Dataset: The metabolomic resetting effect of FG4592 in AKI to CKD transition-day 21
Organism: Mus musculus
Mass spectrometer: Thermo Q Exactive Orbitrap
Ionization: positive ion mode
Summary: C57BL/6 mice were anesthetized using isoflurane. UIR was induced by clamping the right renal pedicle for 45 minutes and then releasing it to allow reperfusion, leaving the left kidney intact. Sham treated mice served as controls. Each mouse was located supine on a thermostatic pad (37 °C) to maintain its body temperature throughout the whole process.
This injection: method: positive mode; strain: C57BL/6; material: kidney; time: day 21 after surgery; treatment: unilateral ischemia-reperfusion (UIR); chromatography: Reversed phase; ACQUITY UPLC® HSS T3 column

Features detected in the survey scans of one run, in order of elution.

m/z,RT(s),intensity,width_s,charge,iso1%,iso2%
193.1,645,4.2e5,9,-,-,-
349.2,645,3.5e5,5,-,-,-
136.1,646,1.0e6,6,1,19,-
112.0,646,6.9e5,14,-,-,-
132.1,646,4.7e5,11,-,-,-
193.1,646,3.7e5,8,-,-,-
110.5,646,3.6e5,8,-,-,-
123.0,646,2.7e5,114,-,-,-
136.1,646,2.2e5,8,-,-,-
128.1,648,7.8e5,15,-,-,-
200.2,648,2.7e5,6,-,-,-
156.1,648,2.4e5,17,-,-,-
125.1,648,2.2e5,36,-,-,-
132.1,649,3.2e6,8,1,6,-
209.1,649,8.1e5,11,-,-,-
151.1,649,4.8e5,9,-,-,-
174.2,649,2.7e5,46,-,-,-
135.1,649,2.3e5,24,-,-,-
171.1,651,2.5e6,15,-,-,-
114.1,651,1.7e6,17,1,8,-
140.1,651,1.6e6,9,-,-,-
166.1,651,1.4e6,120,-,-,-
209.1,651,1.3e6,5,-,-,-
144.1,651,1.1e6,25,-,-,-
136.1,651,9.9e5,14,-,-,-
256.3,651,5.2e5,9,-,-,-
284.3,651,3.5e5,32,-,-,-
200.0,651,3.1e5,23,-,-,-
310.2,651,2.5e5,6,-,-,-
299.1,651,2.4e5,12,-,-,-
114.1,652,5.0e5,35,-,-,-
132.1,652,4.4e5,6,-,-,-
367.2,652,2.8e5,7,-,-,-
152.1,652,2.6e5,114,-,-,-
100.1,652,2.4e5,9,-,-,-
156.0,654,5.3e5,27,-,-,-
141.1,654,4.0e5,15,-,-,-
146.1,654,3.9e5,12,-,-,-
169.1,654,2.3e5,15,-,-,-
176.1,654,2.1e5,14,-,-,-
